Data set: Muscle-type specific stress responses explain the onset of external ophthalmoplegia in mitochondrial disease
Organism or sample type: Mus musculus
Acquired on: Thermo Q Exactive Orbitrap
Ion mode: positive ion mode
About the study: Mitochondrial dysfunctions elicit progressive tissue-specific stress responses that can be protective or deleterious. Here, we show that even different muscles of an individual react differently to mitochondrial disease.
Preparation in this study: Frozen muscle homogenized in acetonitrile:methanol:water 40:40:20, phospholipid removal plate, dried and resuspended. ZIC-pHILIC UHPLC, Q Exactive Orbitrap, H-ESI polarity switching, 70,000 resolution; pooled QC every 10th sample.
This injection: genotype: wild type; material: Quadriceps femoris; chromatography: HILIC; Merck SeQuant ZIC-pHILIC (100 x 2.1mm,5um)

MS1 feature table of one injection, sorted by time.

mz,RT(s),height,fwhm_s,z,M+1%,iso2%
106.972,4,9.0e5,7,-,-,-
428.275,6,1.5e5,18,-,-,-
167.154,7,7.8e5,19,1,9,-
113.107,10,4.6e5,6,-,-,-
82.053,15,1.7e6,7,1,2,-
106.972,17,9.6e5,7,-,-,-
82.053,27,1.8e6,8,-,-,-
106.972,27,1.0e6,10,-,-,-
72.081,28,4.1e5,78,-,-,-
114.066,29,1.5e6,6,-,-,-
56.050,31,1.8e5,50,-,-,-
106.972,34,1.1e6,8,-,-,-
128.949,35,1.7e5,25,-,-,-
82.053,41,1.8e6,17,-,-,-
106.972,41,1.3e6,9,-,-,-
114.066,42,1.7e6,21,-,-,-
59.061,42,6.1e5,39,-,-,-
82.053,53,1.7e6,13,-,-,-
82.053,57,2.0e6,9,-,-,-
114.066,57,1.8e6,20,-,-,-
106.972,57,1.5e6,15,-,-,-
81.045,57,7.4e5,28,-,-,-
61.040,57,7.2e5,33,-,-,-
100.076,57,6.8e5,60,-,-,-
128.949,59,2.5e5,36,-,-,-
128.958,63,2.5e5,20,-,-,-
106.972,64,1.3e6,7,-,-,-
144.982,66,2.0e5,96,-,-,-
82.053,69,1.7e6,11,-,-,-
61.040,69,6.5e5,14,-,-,-
128.959,73,2.5e5,50,-,-,-
82.053,81,1.7e6,17,1,2,-
114.066,81,1.5e6,19,-,-,-
61.040,81,6.6e5,11,-,-,-
81.045,81,6.6e5,14,-,-,-
118.086,82,2.4e6,100,-,-,-
59.061,82,1.1e6,52,1,3,-
273.167,82,3.3e5,65,-,-,-
101.071,82,3.1e5,5,-,-,-
98.071,82,2.8e5,6,-,-,-
203.223,82,2.8e5,6,-,-,-
132.077,82,2.5e5,21,-,-,-
107.967,82,1.8e5,5,-,-,-
235.921,82,1.7e5,49,-,-,-
212.033,82,1.6e5,83,-,-,-
147.959,82,1.4e5,5,-,-,-
73.076,82,1.3e5,7,-,-,-
128.950,83,3.1e5,23,-,-,-
261.121,83,1.8e5,104,-,-,-
128.960,85,1.4e5,30,-,-,-
212.936,91,1.1e6,64,-,-,-
224.128,91,6.4e5,17,-,-,-
208.939,91,4.5e5,15,-,-,-
222.113,91,3.4e5,57,1,15,-
215.125,91,2.4e5,15,-,-,-
331.209,91,1.7e5,73,-,-,-
193.134,91,1.5e5,11,-,-,-
104.071,92,7.2e5,17,-,-,-
61.040,92,7.1e5,10,-,-,-
114.066,94,1.6e6,5,-,-,-
82.053,95,1.6e6,4,1,5,2
130.159,95,7.5e5,51,1,10,-
486.865,95,2.5e5,43,-,-,-
424.864,95,2.1e5,41,-,-,-
56.050,95,1.8e5,61,-,-,-
296.918,96,1.9e6,63,-,-,-
340.882,96,1.5e6,49,1,4,-
318.900,96,1.4e6,51,-,-,-
252.928,96,1.1e6,56,1,3,-
274.936,96,6.7e5,57,1,5,-
402.882,96,5.5e5,50,1,7,-
526.883,96,4.0e5,47,1,9,-
380.875,96,4.0e5,41,-,-,-
464.883,96,3.4e5,57,-,-,-
358.918,96,3.0e5,52,-,-,-
358.893,96,1.8e5,44,-,-,-
442.901,96,1.7e5,38,-,-,-
380.900,98,7.9e5,56,-,-,-
548.865,98,2.3e5,50,-,-,-
446.846,99,1.8e5,20,-,-,-
74.071,100,3.2e5,52,-,-,-
128.949,101,3.2e5,13,-,-,-
290.189,102,6.8e5,7,3,61,-
350.207,102,5.7e5,9,2,47,-
412.306,102,3.4e5,8,2,55,-
267.784,102,3.0e5,8,-,-,-
404.063,102,1.8e5,8,-,-,-
432.739,102,1.5e5,7,-,-,-
317.882,102,1.5e5,5,-,-,-
323.528,102,1.5e5,6,-,-,-
362.986,104,1.5e6,8,2,38,-
334.479,104,9.3e5,9,2,41,-
568.457,104,7.4e5,13,1,41,-
292.192,104,5.2e5,7,2,36,-
347.427,104,5.0e5,7,-,-,-
324.420,104,4.6e5,8,-,-,-
290.792,104,4.4e5,6,-,-,-
292.443,104,3.4e5,7,-,-,-
427.264,104,3.1e5,13,3,76,-
381.257,104,2.9e5,7,-,-,-
